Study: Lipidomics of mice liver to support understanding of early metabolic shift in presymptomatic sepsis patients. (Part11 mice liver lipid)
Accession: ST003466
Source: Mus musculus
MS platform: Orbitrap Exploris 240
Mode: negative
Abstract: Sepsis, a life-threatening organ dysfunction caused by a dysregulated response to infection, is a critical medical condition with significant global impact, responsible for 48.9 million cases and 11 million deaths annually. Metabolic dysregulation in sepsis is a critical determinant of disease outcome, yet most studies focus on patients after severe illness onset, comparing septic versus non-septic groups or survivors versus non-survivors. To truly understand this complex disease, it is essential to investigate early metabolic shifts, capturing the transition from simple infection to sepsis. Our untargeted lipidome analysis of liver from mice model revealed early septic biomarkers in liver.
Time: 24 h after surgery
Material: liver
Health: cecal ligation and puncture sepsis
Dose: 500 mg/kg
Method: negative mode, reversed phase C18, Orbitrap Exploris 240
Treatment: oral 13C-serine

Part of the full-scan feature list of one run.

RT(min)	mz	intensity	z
0.74	398.943	1.4e5	-
0.74	397.945	1.3e5	-
0.74	328.956	1.3e5	-
0.75	399.035	8.4e5	1
0.75	327.034	7.6e5	1
0.75	371.041	4.7e5	1
0.75	502.859	4.6e5	-
0.75	241.056	4.2e5	-
0.75	240.059	4.2e5	-
0.75	490.993	3.4e5	-
0.75	201.071	2.9e5	-
0.75	371.957	2.8e5	-
0.75	338.984	2.7e5	-
0.75	398.039	2.1e5	-
0.75	226.007	2.0e5	-
0.75	530.042	2.0e5	-
0.75	227.005	2.0e5	-
0.75	418.894	1.9e5	-
0.75	456.991	1.9e5	-
0.75	356.924	1.7e5	-
0.75	359.022	1.6e5	-
0.75	638.833	1.6e5	-
0.75	368.006	1.6e5	-
0.75	586.820	1.5e5	-
0.75	616.839	1.4e5	-
0.75	424.911	1.2e5	-
0.77	396.959	3.1e5	1
0.77	608.036	2.7e5	-
0.77	367.918	1.9e5	-
0.77	369.080	1.7e5	-
0.77	370.044	1.6e5	-
0.77	449.951	1.4e5	-
0.77	378.857	1.2e5	-
0.78	363.924	9.7e5	1
0.78	423.016	2.6e5	-
0.78	265.148	1.7e5	-
0.78	554.869	1.7e5	-
0.78	297.153	1.5e5	-
0.78	700.804	1.3e5	-
0.79	371.065	2.7e5	-
0.79	444.988	1.9e5	1
0.81	415.086	4.6e5	1
0.81	419.959	4.1e5	-
0.81	549.090	3.5e5	-
0.81	614.019	3.5e5	-
0.81	578.044	3.0e5	-
0.81	550.090	2.1e5	-
0.81	417.046	2.1e5	-
0.81	469.022	2.0e5	-
0.81	616.017	2.0e5	-
0.81	429.987	1.5e5	-
0.81	367.987	1.5e5	-
0.81	568.014	1.4e5	-
0.82	451.016	6.5e5	1
0.82	409.930	5.4e5	1
0.82	399.901	2.2e5	-
0.82	401.898	2.2e5	-
0.82	565.012	2.0e5	-
0.82	285.065	1.7e5	-
0.82	421.955	1.4e5	-
0.83	487.993	1.3e5	1
0.84	461.001	9.5e5	1
0.84	414.995	5.8e5	1
0.84	477.964	3.4e5	1
0.85	535.019	3.6e5	-
0.86	299.026	6.7e5	1
0.86	619.289	3.0e5	-
0.87	313.078	9.4e5	1
0.87	479.030	7.6e5	1
0.87	297.047	6.1e5	1
0.87	697.127	5.4e5	-
0.87	651.122	5.1e5	-
0.87	473.054	5.0e5	1
0.87	396.001	5.0e5	1
0.87	497.954	4.2e5	1
0.87	497.034	4.1e5	1
0.87	401.052	3.8e5	1
0.87	441.937	3.5e5	1
0.87	470.978	3.4e5	1
0.87	445.059	3.1e5	1
0.87	445.976	2.6e5	-
0.87	451.966	2.6e5	-
0.87	433.043	2.5e5	-
0.87	442.025	2.3e5	-
0.87	507.983	2.0e5	-
0.87	460.950	1.9e5	1
0.87	521.077	1.4e5	-
0.88	388.155	5.9e5	-
0.91	209.013	7.8e5	-
0.91	433.956	4.5e5	-
0.91	443.985	1.7e5	-
0.91	425.925	1.6e5	-
0.92	423.928	2.3e5	-
0.92	435.951	1.7e5	1
0.93	562.315	2.6e5	1
0.96	224.027	1.5e5	-
0.97	299.026	3.9e5	-
0.97	519.007	2.4e5	1
0.97	233.155	1.5e5	-
0.98	533.059	7.0e5	1
0.98	680.318	6.7e5	1
0.98	742.288	6.6e5	1
0.98	562.012	2.9e5	-
0.98	810.275	2.8e5	1
0.98	509.936	2.8e5	-
0.98	535.019	2.4e5	-
0.98	664.292	1.9e5	-
0.98	497.910	1.8e5	-
0.98	551.983	1.7e5	-
0.98	878.262	1.6e5	-
0.98	552.309	1.5e5	-
0.98	221.842	1.5e5	-
0.98	501.099	1.4e5	-
0.98	499.907	1.3e5	-
0.99	507.939	4.0e5	-
0.99	602.301	2.1e5	-
0.99	748.304	1.7e5	-
0.99	872.245	1.2e5	-
1.01	359.084	3.3e5	-
1.01	479.029	3.1e5	1
1.01	401.052	2.8e5	-
1.01	445.060	1.5e5	-
1.01	403.048	1.3e5	-
1.01	349.054	1.3e5	-
1.02	489.049	5.8e5	1
1.03	654.236	7.0e5	1
1.03	592.266	5.9e5	1
1.03	565.012	4.5e5	1
1.03	722.222	3.6e5	1
1.03	475.052	2.9e5	-
1.03	640.247	2.7e5	-
1.03	660.254	1.8e5	-
1.03	852.182	1.3e5	-
1.03	784.193	1.3e5	-
1.04	523.969	6.7e5	-
1.04	515.937	5.6e5	-
1.04	513.939	5.5e5	-
1.04	555.026	3.9e5	-
1.04	477.050	3.5e5	-
1.04	718.288	2.6e5	-
1.04	656.318	2.3e5	-
1.04	579.065	1.5e5	-
1.05	425.053	7.9e5	1
1.05	533.998	2.2e5	-
1.06	571.973	9.1e5	1
1.06	470.019	9.0e5	1
1.06	694.288	7.5e5	1
1.06	475.071	7.2e5	1
1.06	203.087	6.4e5	-
1.06	554.302	2.6e5	-
1.06	530.024	2.5e5	-
1.06	201.071	2.5e5	-
1.06	616.293	1.9e5	-
1.06	501.050	1.6e5	-
1.06	387.097	1.6e5	-
1.06	517.118	1.3e5	-
1.07	632.318	8.6e5	1
1.07	582.002	8.0e5	1
1.07	547.073	7.3e5	1
1.07	519.078	4.6e5	1
1.07	762.276	4.1e5	1
1.07	864.089	3.8e5	1
1.07	423.074	3.5e5	-
1.07	515.957	3.4e5	-
1.07	516.024	3.3e5	-
1.07	425.071	2.8e5	-
1.07	203.074	2.7e5	-
1.07	504.309	2.5e5	-
1.07	546.075	2.2e5	-
1.07	595.095	2.0e5	-
1.07	824.246	1.9e5	-
1.07	659.027	1.6e5	-
1.07	487.021	1.6e5	-
1.07	700.305	1.6e5	-
1.07	892.232	1.5e5	-
1.07	814.062	1.4e5	-
1.07	808.262	1.3e5	-
1.07	520.996	1.3e5	-
1.07	830.262	1.3e5	-
1.08	630.236	4.0e5	-
1.08	571.053	3.5e5	-
1.08	568.265	3.1e5	-
1.08	713.301	1.5e5	-
1.08	450.262	1.4e5	-
1.08	678.311	1.4e5	-
1.08	518.081	1.3e5	-
1.09	534.968	1.6e5	-
1.10	535.019	1.1e6	1
1.10	419.050	4.7e5	1
1.11	526.293	2.3e5	1
1.11	606.236	2.1e5	-
1.11	544.265	1.3e5	-
1.12	533.059	8.9e5	1
1.12	551.983	2.1e5	1
1.12	562.012	1.5e5	-
1.12	528.273	1.2e5	-
1.16	609.038	1.1e6	1
1.16	581.043	1.8e5	1
1.17	590.346	4.3e5	1
1.17	614.346	1.5e5	-
1.19	565.031	1.4e5	1
1.20	297.047	3.7e5	-
1.22	607.077	4.1e5	1
1.22	526.294	1.3e5	-
1.23	205.840	1.4e5	-
1.23	207.837	1.4e5	-
1.24	489.051	1.2e6	1
1.26	507.975	1.8e5	1
1.26	283.032	1.3e5	-
1.28	473.283	2.3e5	1
1.30	221.842	1.8e5	-
1.31	219.845	2.7e5	-
1.32	567.349	5.3e5	-
1.33	608.318	1.1e6	1
1.33	670.288	9.7e5	1
1.33	499.072	9.4e5	1
1.33	551.983	8.1e5	1
1.33	493.242	8.0e5	1
1.33	417.135	7.6e5	1
1.33	221.025	6.6e5	1
1.33	562.012	5.8e5	-
1.33	480.309	5.2e5	1
1.33	463.095	5.0e5	-
1.33	299.002	4.6e5	1
1.33	530.302	3.7e5	1
1.33	587.960	3.5e5	1
1.33	551.069	3.0e5	1
1.33	509.100	2.8e5	-
1.33	592.292	2.7e5	1
1.33	806.262	2.3e5	1
1.33	563.068	2.3e5	1
1.33	800.246	2.2e5	-
1.33	252.997	2.2e5	-
1.33	207.976	2.2e5	-
1.33	526.091	2.1e5	-
1.33	306.937	1.8e5	-
1.33	507.061	1.7e5	-
1.33	868.232	1.7e5	-
1.33	271.007	1.5e5	-
1.33	254.957	1.5e5	-
1.33	624.291	1.5e5	-
1.33	597.989	1.5e5	-
1.33	557.321	1.2e5	-
1.33	523.125	1.2e5	-
1.34	297.047	1.1e6	-
1.34	521.991	6.7e5	1
1.34	341.049	5.3e5	1
1.34	532.019	5.0e5	1
1.34	738.276	4.8e5	1
1.34	346.018	3.1e5	1
1.34	298.047	2.5e5	-
1.34	676.305	2.3e5	1
1.34	1035.662	2.2e5	1
1.34	553.047	1.8e5	1
1.34	654.311	1.5e5	1
1.34	299.043	1.4e5	-
1.34	598.289	1.4e5	-
1.34	728.246	1.3e5	-
1.34	299.026	1.3e5	-
1.36	511.962	2.8e5	1
1.36	228.960	2.3e5	-
1.36	204.974	2.2e5	-
1.37	581.957	8.3e5	1
1.38	591.985	3.8e5	-
1.38	483.040	1.6e5	-
1.38	226.007	1.3e5	-
1.39	227.004	1.3e5	-
1.40	225.008	1.1e6	-
1.40	600.007	5.8e5	1
1.40	593.097	5.6e5	-
1.40	656.021	4.2e5	1
1.40	594.097	3.5e5	-
1.40	594.014	3.1e5	-
1.40	619.017	2.9e5	-
1.40	249.978	2.8e5	-
1.40	623.954	2.7e5	-
1.40	669.115	2.6e5	-
1.40	604.044	2.5e5	-
1.40	568.247	2.2e5	-
1.40	733.046	2.1e5	-
1.40	235.926	1.9e5	-
1.40	592.100	1.9e5	-
1.40	588.253	1.8e5	-
1.40	595.978	1.5e5	-
1.40	321.904	1.3e5	-
1.40	297.153	1.3e5	-
1.41	509.100	9.8e5	1
1.41	507.121	8.3e5	1
1.41	590.041	8.2e5	-
1.41	645.992	7.7e5	1
1.41	549.090	7.6e5	-
1.41	544.038	7.2e5	1
1.41	203.087	6.8e5	-
1.41	582.236	6.6e5	-
1.41	645.073	6.0e5	1
1.41	550.091	5.3e5	-
1.41	499.071	5.2e5	1
1.41	520.266	5.1e5	1
1.41	592.041	4.7e5	-
1.41	650.223	3.3e5	-
1.41	620.094	2.9e5	-
1.41	295.228	2.4e5	-
1.41	595.095	2.3e5	-
1.41	501.089	2.1e5	-
1.41	486.115	2.0e5	-
1.41	666.190	2.0e5	-
1.41	533.118	2.0e5	-
1.41	974.156	2.0e5	-
1.41	227.494	1.9e5	-
1.41	864.356	1.8e5	-
1.41	623.000	1.6e5	-
1.41	583.985	1.6e5	-
1.41	696.304	1.4e5	-
1.41	580.019	1.3e5	-
1.41	616.096	1.2e5	-
1.42	551.087	8.3e5	1
1.42	487.112	5.5e5	1
1.42	591.043	5.1e5	-
1.42	203.074	3.9e5	-
1.42	201.071	2.8e5	-
1.42	433.103	2.2e5	-
1.42	419.051	2.2e5	-
1.42	526.090	2.1e5	-
1.42	607.008	1.7e5	-
1.42	551.012	1.4e5	-
1.42	387.097	1.4e5	-
1.42	635.000	1.4e5	-
1.43	1012.127	9.9e5	1
1.43	589.977	8.3e5	1
1.43	561.040	3.6e5	-
1.43	608.987	2.9e5	-
1.43	632.817	2.1e5	-
1.43	634.334	1.9e5	-
1.43	609.987	1.9e5	-
1.43	541.099	1.8e5	-
1.43	595.015	1.5e5	-
1.44	599.320	9.9e5	-
1.44	493.069	1.7e5	-
1.45	590.064	2.4e5	1
1.45	610.984	1.8e5	-
1.45	621.957	1.5e5	-
1.46	485.338	3.4e5	1
1.47	524.299	5.7e5	1
1.47	678.978	3.6e5	-
1.47	546.281	3.2e5	1
1.47	594.263	1.8e5	1
1.47	527.309	1.3e5	-
1.47	504.067	1.3e5	-
1.47	614.269	1.2e5	-
1.48	608.252	4.4e5	1
1.48	676.239	1.8e5	1
1.50	225.008	2.1e5	-
1.50	426.103	2.1e5	-
1.50	428.100	1.3e5	-
1.51	563.033	1.1e6	1
1.51	637.052	8.7e5	1
1.51	433.103	2.0e5	1
1.51	581.957	1.4e5	1
1.52	549.070	4.6e5	1
1.55	609.037	6.7e5	1
1.55	493.070	3.9e5	1
1.55	371.066	2.5e5	1
1.56	655.062	3.3e5	1
1.58	554.346	1.7e5	1
1.61	436.283	1.4e5	1
1.64	681.096	3.3e5	1
1.64	219.175	1.6e5	1
1.66	691.953	1.8e5	1
1.67	567.088	8.2e5	1
1.67	655.062	2.8e5	1
1.67	521.083	2.5e5	1
1.67	466.294	2.3e5	1
1.71	637.052	7.1e5	1
1.72	533.040	2.3e5	1
1.73	207.837	1.5e5	-
1.73	205.840	1.3e5	-
1.77	596.009	2.9e5	1
1.79	445.079	4.8e5	1
1.79	491.998	2.5e5	1
1.79	440.027	2.2e5	1
1.79	481.969	1.8e5	1
1.79	523.056	1.6e5	1
1.79	502.027	1.5e5	1
1.81	371.066	1.8e5	1
1.81	563.069	1.5e5	-
1.82	607.077	6.7e5	1
1.82	447.062	1.8e5	1
1.82	580.084	1.7e5	-
1.82	626.002	1.5e5	1
1.87	637.052	1.1e6	1
1.87	219.845	3.1e5	-
1.87	655.976	2.1e5	1
1.89	221.842	2.3e5	-
1.89	766.307	2.2e5	1
1.89	204.974	2.0e5	-
1.89	254.957	1.7e5	-
1.89	252.997	1.2e5	-
1.91	493.242	5.9e5	1
1.91	636.349	5.4e5	1
1.91	341.049	4.3e5	-
